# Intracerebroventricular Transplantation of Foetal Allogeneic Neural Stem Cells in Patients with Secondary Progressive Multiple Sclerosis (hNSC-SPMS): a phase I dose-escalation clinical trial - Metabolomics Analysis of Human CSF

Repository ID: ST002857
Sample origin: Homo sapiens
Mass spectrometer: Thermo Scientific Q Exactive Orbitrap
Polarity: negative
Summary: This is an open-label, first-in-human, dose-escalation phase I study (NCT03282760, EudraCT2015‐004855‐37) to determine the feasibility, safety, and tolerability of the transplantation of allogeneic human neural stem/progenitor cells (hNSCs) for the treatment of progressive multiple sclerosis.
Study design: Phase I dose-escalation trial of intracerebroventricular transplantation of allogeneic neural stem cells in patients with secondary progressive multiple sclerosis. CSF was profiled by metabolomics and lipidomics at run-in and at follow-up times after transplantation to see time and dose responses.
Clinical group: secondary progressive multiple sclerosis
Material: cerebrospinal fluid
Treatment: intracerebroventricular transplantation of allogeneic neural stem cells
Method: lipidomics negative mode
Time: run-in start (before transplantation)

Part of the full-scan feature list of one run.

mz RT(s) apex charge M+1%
349.0556 101 1.9e4 - -
596.1013 101 1.2e4 - -
533.1555 101 1.2e4 - -
283.1921 101 1.1e4 - -
281.0158 101 1.0e4 - -
448.0828 101 1.0e4 - -
184.1084 101 9.7e3 - -
332.0522 102 4.7e4 - -
333.0492 102 3.1e4 - -
189.0067 102 2.2e4 - -
359.0841 102 1.3e4 - -
198.0766 102 1.3e4 - -
241.0027 102 1.2e4 - -
134.0600 102 1.1e4 - -
231.1431 102 1.1e4 - -
189.0775 102 1.0e4 - -
172.1416 102 9.6e3 - -
329.0215 102 8.0e3 - -
221.1544 102 1.4e4 - -
341.2082 102 1.2e4 - -
218.0934 102 1.2e4 - -
279.1637 102 1.1e4 - -
327.1929 102 1.0e4 - -
240.1354 102 1.0e4 - -
136.0504 102 1.3e4 - -
310.1777 102 1.3e4 - -
449.0617 102 1.2e4 - -
171.0662 102 1.1e4 - -
249.1243 102 1.0e4 - -
243.1352 102 1.0e4 - -
282.1827 102 9.5e3 - -
306.1824 102 8.6e3 - -
173.0814 103 8.5e3 - -
191.1184 103 8.4e3 - -
237.0438 103 1.7e4 - -
263.1402 103 1.4e4 - -
226.1197 103 1.2e4 - -
202.9029 103 1.1e4 - -
526.2528 104 1.8e4 - -
353.2006 104 1.6e4 - -
